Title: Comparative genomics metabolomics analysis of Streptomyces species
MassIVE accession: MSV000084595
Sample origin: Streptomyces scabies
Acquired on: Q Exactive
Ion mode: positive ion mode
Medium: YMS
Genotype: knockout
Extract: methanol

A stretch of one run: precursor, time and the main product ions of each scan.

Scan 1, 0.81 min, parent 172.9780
162.9939 (int. 1.00)
134.9990 (int. 0.38)
153.0095 (int. 0.24)
105.0037 (int. 0.10)
172.9779 (int. 0.09)
144.9833 (int. 0.07)
145.0349 (int. 0.05)
123.0139 (int. 0.03)
150.0070 (int. 0.03)
90.9482 (int. 0.03)
84.9603 (int. 0.02)
116.9884 (int. 0.02)
163.0451 (int. 0.02)
155.0186 (int. 0.02)

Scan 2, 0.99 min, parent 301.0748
164.9206 (int. 1.00)
301.0753 (int. 0.45)
232.9079 (int. 0.15)

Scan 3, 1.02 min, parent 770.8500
226.9514 (int. 1.00)
90.9771 (int. 0.85)
158.9641 (int. 0.63)
362.9261 (int. 0.28)
430.9135 (int. 0.13)
294.9387 (int. 0.05)

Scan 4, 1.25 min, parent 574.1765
232.0614 (int. 1.00)
365.1055 (int. 0.52)
203.0527 (int. 0.18)
185.0421 (int. 0.08)
144.9930 (int. 0.08)

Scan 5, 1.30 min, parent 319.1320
110.0605 (int. 1.00)
111.0637 (int. 0.73)
210.0797 (int. 0.59)
211.0827 (int. 0.37)
111.0560 (int. 0.15)
266.0375 (int. 0.06)
88.0763 (int. 0.04)
284.0474 (int. 0.03)
154.0860 (int. 0.03)
173.1288 (int. 0.02)
285.0073 (int. 0.02)
123.0106 (int. 0.02)

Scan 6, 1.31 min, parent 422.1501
210.0796 (int. 1.00)
212.0742 (int. 0.64)
134.0271 (int. 0.22)
214.0205 (int. 0.14)
214.0790 (int. 0.13)
211.0827 (int. 0.10)
213.0786 (int. 0.08)
88.0764 (int. 0.05)
70.0659 (int. 0.03)
123.0110 (int. 0.03)
214.1091 (int. 0.03)
88.0398 (int. 0.03)
125.0072 (int. 0.02)

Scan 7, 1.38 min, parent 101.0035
101.0036 (int. 1.00)
84.0815 (int. 0.05)
83.0499 (int. 0.03)
87.0022 (int. 0.02)
86.0044 (int. 0.02)
97.0060 (int. 0.01)

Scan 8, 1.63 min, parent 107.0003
86.0041 (int. 1.00)
76.9989 (int. 0.29)
95.0094 (int. 0.27)
79.0218 (int. 0.09)

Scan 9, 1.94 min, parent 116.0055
74.0607 (int. 1.00)
70.0658 (int. 0.81)
86.0042 (int. 0.26)
98.0605 (int. 0.11)
71.0498 (int. 0.08)
76.9989 (int. 0.07)
95.0093 (int. 0.07)
116.0056 (int. 0.07)
93.0372 (int. 0.06)
88.0762 (int. 0.03)
107.0003 (int. 0.03)
79.0219 (int. 0.03)
74.9382 (int. 0.02)

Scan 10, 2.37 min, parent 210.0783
210.0786 (int. 1.00)
150.0551 (int. 0.55)
192.0655 (int. 0.18)
123.0112 (int. 0.07)
88.0763 (int. 0.06)
192.1018 (int. 0.04)
165.0659 (int. 0.03)
164.0703 (int. 0.03)
166.0861 (int. 0.02)
122.0602 (int. 0.02)
70.0658 (int. 0.02)
110.0605 (int. 0.02)
100.0763 (int. 0.02)
123.0682 (int. 0.01)
168.0656 (int. 0.01)
94.0655 (int. 0.01)
193.0609 (int. 0.01)
137.0706 (int. 0.01)

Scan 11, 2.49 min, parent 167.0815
167.0801 (int. 1.00)
125.0712 (int. 0.52)
139.0867 (int. 0.30)
107.0609 (int. 0.20)
149.0711 (int. 0.17)
83.0610 (int. 0.15)
121.0763 (int. 0.13)
149.1054 (int. 0.13)
126.0551 (int. 0.09)
149.1160 (int. 0.08)
70.0660 (int. 0.08)
107.0859 (int. 0.07)
137.0712 (int. 0.07)
121.0651 (int. 0.06)
149.0598 (int. 0.05)
84.0451 (int. 0.05)
157.0101 (int. 0.05)
93.0702 (int. 0.04)
139.0508 (int. 0.04)
110.0554 (int. 0.04)
111.0557 (int. 0.04)
94.0657 (int. 0.04)
81.0705 (int. 0.04)
121.1013 (int. 0.03)
110.0353 (int. 0.03)
124.0719 (int. 0.03)
131.0606 (int. 0.03)
121.0843 (int. 0.03)

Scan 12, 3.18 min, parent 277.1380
139.0727 (int. 1.00)
277.1383 (int. 0.51)
127.0728 (int. 0.44)
151.0727 (int. 0.24)
138.0549 (int. 0.02)

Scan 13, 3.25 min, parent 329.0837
329.0841 (int. 1.00)
167.0317 (int. 0.48)
231.0291 (int. 0.37)
165.0659 (int. 0.23)
179.0789 (int. 0.11)
70.0658 (int. 0.11)
213.0175 (int. 0.07)
160.0286 (int. 0.06)
215.1398 (int. 0.05)
142.0169 (int. 0.05)
153.0425 (int. 0.05)
249.0401 (int. 0.05)
185.0420 (int. 0.04)
253.1172 (int. 0.04)
173.0438 (int. 0.04)
310.9840 (int. 0.04)
225.1243 (int. 0.04)
295.1299 (int. 0.04)
183.8251 (int. 0.04)
117.1251 (int. 0.04)
104.1136 (int. 0.04)

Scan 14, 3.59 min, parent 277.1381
139.0727 (int. 1.00)
277.1381 (int. 0.60)
127.0728 (int. 0.44)
151.0727 (int. 0.25)

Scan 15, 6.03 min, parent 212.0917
194.0813 (int. 1.00)
112.0760 (int. 0.67)
166.0863 (int. 0.62)
212.0942 (int. 0.56)
152.0707 (int. 0.30)
70.0658 (int. 0.21)
170.1906 (int. 0.18)
86.0970 (int. 0.16)
194.1177 (int. 0.14)
87.1003 (int. 0.11)
136.0759 (int. 0.09)
97.1017 (int. 0.08)
148.0759 (int. 0.08)
184.1167 (int. 0.07)
98.0606 (int. 0.07)
154.0865 (int. 0.07)
134.0601 (int. 0.07)
149.1328 (int. 0.06)
83.0860 (int. 0.06)
124.0760 (int. 0.06)
194.1374 (int. 0.06)
138.0916 (int. 0.06)
167.1430 (int. 0.06)
71.0692 (int. 0.05)
184.1528 (int. 0.05)
110.0602 (int. 0.05)
99.0640 (int. 0.05)
139.1315 (int. 0.05)

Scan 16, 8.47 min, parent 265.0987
265.0971 (int. 1.00)
130.0653 (int. 0.68)
206.0839 (int. 0.24)
247.0866 (int. 0.16)
219.0918 (int. 0.05)
207.0915 (int. 0.05)
145.0758 (int. 0.03)
136.0428 (int. 0.03)
136.0619 (int. 0.02)
235.0866 (int. 0.02)
247.1251 (int. 0.02)
185.0712 (int. 0.02)
91.0547 (int. 0.02)

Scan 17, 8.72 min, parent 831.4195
831.4199 (int. 1.00)
262.1526 (int. 0.66)
375.2367 (int. 0.39)
479.1730 (int. 0.13)
190.0952 (int. 0.10)
290.1474 (int. 0.08)
272.1367 (int. 0.08)
84.0814 (int. 0.04)
163.0844 (int. 0.03)
205.1306 (int. 0.03)
357.2261 (int. 0.03)
195.0200 (int. 0.02)
604.2546 (int. 0.02)
246.1577 (int. 0.02)
289.1634 (int. 0.02)
385.2205 (int. 0.02)
86.0968 (int. 0.02)
318.2160 (int. 0.02)
498.3055 (int. 0.02)
563.3327 (int. 0.02)
386.2168 (int. 0.01)
676.4161 (int. 0.01)
402.2471 (int. 0.01)

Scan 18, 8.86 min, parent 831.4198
831.4193 (int. 1.00)
718.3353 (int. 0.15)
262.1524 (int. 0.14)
375.2365 (int. 0.07)
248.1369 (int. 0.06)
343.2101 (int. 0.06)
479.1725 (int. 0.05)
604.2562 (int. 0.04)
504.2940 (int. 0.04)
371.2054 (int. 0.04)
205.1313 (int. 0.03)
536.1928 (int. 0.03)
190.0951 (int. 0.03)
493.1878 (int. 0.02)
203.1158 (int. 0.02)
361.2214 (int. 0.02)
289.1631 (int. 0.02)
272.1367 (int. 0.02)
438.1456 (int. 0.02)
469.1889 (int. 0.02)
549.3170 (int. 0.02)
150.0524 (int. 0.02)
348.0993 (int. 0.02)
370.1182 (int. 0.01)
84.0814 (int. 0.01)
618.2710 (int. 0.01)
456.2936 (int. 0.01)
290.1471 (int. 0.01)

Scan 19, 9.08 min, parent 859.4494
859.4507 (int. 1.00)
276.1678 (int. 0.13)
746.3661 (int. 0.13)
389.2525 (int. 0.08)
493.1873 (int. 0.06)
262.1521 (int. 0.04)
618.2744 (int. 0.03)
371.2440 (int. 0.03)
550.2117 (int. 0.03)
204.1121 (int. 0.02)
476.2635 (int. 0.02)
303.1805 (int. 0.02)
399.2368 (int. 0.02)
286.1537 (int. 0.02)
219.1476 (int. 0.02)
375.2383 (int. 0.02)
304.1640 (int. 0.02)
217.1327 (int. 0.01)
532.3248 (int. 0.01)
190.0962 (int. 0.01)
452.1669 (int. 0.01)
357.2307 (int. 0.01)
207.0191 (int. 0.01)
416.2656 (int. 0.01)
484.3278 (int. 0.01)
645.4048 (int. 0.01)
84.0813 (int. 0.01)
86.0972 (int. 0.01)

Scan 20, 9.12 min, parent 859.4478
859.4506 (int. 1.00)
746.3656 (int. 0.13)
276.1682 (int. 0.11)
262.1537 (int. 0.09)
168.0094 (int. 0.08)
493.1931 (int. 0.05)
389.2523 (int. 0.04)
375.2372 (int. 0.04)
507.2014 (int. 0.03)
525.9935 (int. 0.03)
386.2548 (int. 0.03)
730.3652 (int. 0.03)
146.0212 (int. 0.03)
145.1009 (int. 0.02)
491.5548 (int. 0.02)
100.1007 (int. 0.02)
446.4012 (int. 0.02)
445.3212 (int. 0.02)
87.0039 (int. 0.02)
98.0980 (int. 0.02)

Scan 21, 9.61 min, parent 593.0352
297.9395 (int. 1.00)
492.9910 (int. 0.81)
298.9428 (int. 0.57)
213.0659 (int. 0.37)
296.9320 (int. 0.25)
214.0692 (int. 0.24)
448.0117 (int. 0.22)
481.0091 (int. 0.19)
419.0085 (int. 0.18)
70.0294 (int. 0.18)
491.9875 (int. 0.14)
449.0192 (int. 0.13)
185.0709 (int. 0.10)
270.9706 (int. 0.10)
279.9283 (int. 0.09)
403.0157 (int. 0.07)
252.9604 (int. 0.06)
186.0744 (int. 0.06)
404.0195 (int. 0.06)
480.0054 (int. 0.06)
418.0035 (int. 0.06)
447.0074 (int. 0.06)
107.0859 (int. 0.05)
280.9294 (int. 0.05)
146.0268 (int. 0.05)
292.0079 (int. 0.05)
271.9736 (int. 0.04)
278.9219 (int. 0.04)

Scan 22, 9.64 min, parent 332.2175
197.0809 (int. 1.00)
107.0859 (int. 0.95)
116.0709 (int. 0.91)
135.0805 (int. 0.90)
81.0705 (int. 0.82)
93.0704 (int. 0.75)
91.0547 (int. 0.74)
105.0703 (int. 0.67)
315.2017 (int. 0.66)
271.2823 (int. 0.64)
95.0860 (int. 0.63)
70.0658 (int. 0.60)
203.1835 (int. 0.59)
119.0858 (int. 0.59)
79.0549 (int. 0.57)
109.0651 (int. 0.56)
120.0810 (int. 0.54)
131.0856 (int. 0.54)
297.1840 (int. 0.52)
145.1013 (int. 0.49)
147.0806 (int. 0.46)
87.0558 (int. 0.46)
183.1575 (int. 0.46)
117.0702 (int. 0.45)
95.0497 (int. 0.43)
273.1398 (int. 0.42)
133.1013 (int. 0.42)
143.0856 (int. 0.41)

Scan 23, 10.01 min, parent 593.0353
297.9393 (int. 1.00)
492.9909 (int. 0.58)
298.9427 (int. 0.57)
213.0658 (int. 0.40)
146.0270 (int. 0.34)
296.9321 (int. 0.31)
214.0692 (int. 0.29)
491.9880 (int. 0.11)
185.0710 (int. 0.11)
279.9279 (int. 0.11)
419.0081 (int. 0.09)
449.0175 (int. 0.08)
102.0377 (int. 0.07)
147.0306 (int. 0.07)
448.0121 (int. 0.07)
186.0746 (int. 0.07)
416.0059 (int. 0.06)
481.0087 (int. 0.06)
278.9213 (int. 0.06)
353.1935 (int. 0.06)
337.9903 (int. 0.05)
320.9555 (int. 0.04)
354.1963 (int. 0.04)
412.2380 (int. 0.04)
280.9325 (int. 0.04)
176.9652 (int. 0.04)
336.9876 (int. 0.04)
411.2352 (int. 0.04)

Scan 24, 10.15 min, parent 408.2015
177.0547 (int. 1.00)
178.0581 (int. 0.82)
345.1892 (int. 0.34)
159.0441 (int. 0.07)
160.0475 (int. 0.07)
131.0493 (int. 0.07)
105.0702 (int. 0.05)
132.0526 (int. 0.05)
278.1854 (int. 0.05)
107.0859 (int. 0.04)
95.0860 (int. 0.04)
81.0695 (int. 0.04)
168.1382 (int. 0.04)
169.1418 (int. 0.04)
124.0497 (int. 0.04)
345.2418 (int. 0.03)
93.0704 (int. 0.03)
109.1016 (int. 0.03)
103.0548 (int. 0.03)
209.1149 (int. 0.03)
215.1468 (int. 0.03)
119.0857 (int. 0.03)
121.1015 (int. 0.02)
247.1080 (int. 0.02)
135.0803 (int. 0.02)
145.1012 (int. 0.02)
91.0538 (int. 0.02)
83.0851 (int. 0.02)

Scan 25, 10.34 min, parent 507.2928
309.1570 (int. 1.00)
308.1548 (int. 0.88)
307.1513 (int. 0.58)
151.0730 (int. 0.38)
250.1131 (int. 0.31)
249.1094 (int. 0.28)
251.1147 (int. 0.22)
152.0764 (int. 0.18)
363.2043 (int. 0.18)
223.1304 (int. 0.15)
224.1339 (int. 0.13)
381.2141 (int. 0.12)
362.2018 (int. 0.10)
491.2879 (int. 0.10)
225.1357 (int. 0.07)
380.2123 (int. 0.06)
153.0780 (int. 0.06)
107.0858 (int. 0.05)
491.3528 (int. 0.05)
361.1980 (int. 0.05)
473.2825 (int. 0.05)
95.0860 (int. 0.04)
93.0704 (int. 0.04)
409.2104 (int. 0.04)
135.0806 (int. 0.03)
95.0496 (int. 0.03)
379.2092 (int. 0.03)
109.0652 (int. 0.03)

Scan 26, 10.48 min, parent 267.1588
208.1333 (int. 1.00)
222.1852 (int. 0.16)
250.1802 (int. 0.09)
95.0860 (int. 0.05)
81.0705 (int. 0.04)
250.1445 (int. 0.04)
208.1687 (int. 0.04)
136.0839 (int. 0.04)
100.0762 (int. 0.04)
135.0805 (int. 0.03)
206.1540 (int. 0.03)
100.0398 (int. 0.03)
107.0860 (int. 0.02)
109.1016 (int. 0.02)
166.0862 (int. 0.02)
83.0861 (int. 0.02)
93.0704 (int. 0.02)
110.0601 (int. 0.02)

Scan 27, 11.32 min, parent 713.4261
533.2720 (int. 1.00)
532.2972 (int. 0.12)
645.3661 (int. 0.05)
457.2574 (int. 0.04)
531.2947 (int. 0.04)
273.1465 (int. 0.03)
489.2838 (int. 0.03)
447.1980 (int. 0.03)
135.0804 (int. 0.02)
107.0859 (int. 0.02)

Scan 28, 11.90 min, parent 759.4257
517.2770 (int. 1.00)
699.4077 (int. 0.80)
135.0780 (int. 0.09)
107.0837 (int. 0.08)
184.0732 (int. 0.06)
161.0958 (int. 0.05)
119.0834 (int. 0.05)
95.0840 (int. 0.05)
123.0783 (int. 0.05)
109.0992 (int. 0.05)
273.1459 (int. 0.05)
105.0681 (int. 0.04)
173.1297 (int. 0.04)
109.0629 (int. 0.04)
205.0479 (int. 0.04)
629.3676 (int. 0.04)
95.0475 (int. 0.04)
516.3005 (int. 0.04)
99.0789 (int. 0.04)
133.0988 (int. 0.04)
453.2234 (int. 0.04)
413.1903 (int. 0.04)
93.0683 (int. 0.04)
121.0990 (int. 0.04)
145.0984 (int. 0.03)
83.0478 (int. 0.03)
81.0685 (int. 0.03)
532.2957 (int. 0.03)

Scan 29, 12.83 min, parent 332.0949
289.1083 (int. 1.00)
315.0875 (int. 0.29)
231.0302 (int. 0.26)
271.0979 (int. 0.18)
230.0270 (int. 0.12)
191.0354 (int. 0.06)
288.1049 (int. 0.06)
152.0611 (int. 0.06)
151.0576 (int. 0.06)
190.0320 (int. 0.05)
227.2004 (int. 0.05)
95.0860 (int. 0.05)
315.1951 (int. 0.05)
107.0859 (int. 0.04)
137.0056 (int. 0.04)
117.0701 (int. 0.04)
109.1015 (int. 0.04)
231.0645 (int. 0.04)
81.0705 (int. 0.04)
118.0728 (int. 0.03)
232.0751 (int. 0.03)
238.1182 (int. 0.03)
93.0704 (int. 0.03)
105.0703 (int. 0.03)
91.0548 (int. 0.02)
138.0092 (int. 0.02)
121.1013 (int. 0.02)
120.0446 (int. 0.02)

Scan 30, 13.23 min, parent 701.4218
701.4224 (int. 1.00)
517.2763 (int. 0.63)
519.2836 (int. 0.16)
518.2807 (int. 0.10)
516.3022 (int. 0.08)
473.2870 (int. 0.03)
413.2661 (int. 0.03)
501.2774 (int. 0.03)
515.2980 (int. 0.03)
597.4102 (int. 0.02)
414.2679 (int. 0.02)
441.2585 (int. 0.02)
415.2755 (int. 0.02)
347.1808 (int. 0.02)
107.0840 (int. 0.02)
527.3597 (int. 0.01)
135.0784 (int. 0.01)
639.3986 (int. 0.01)
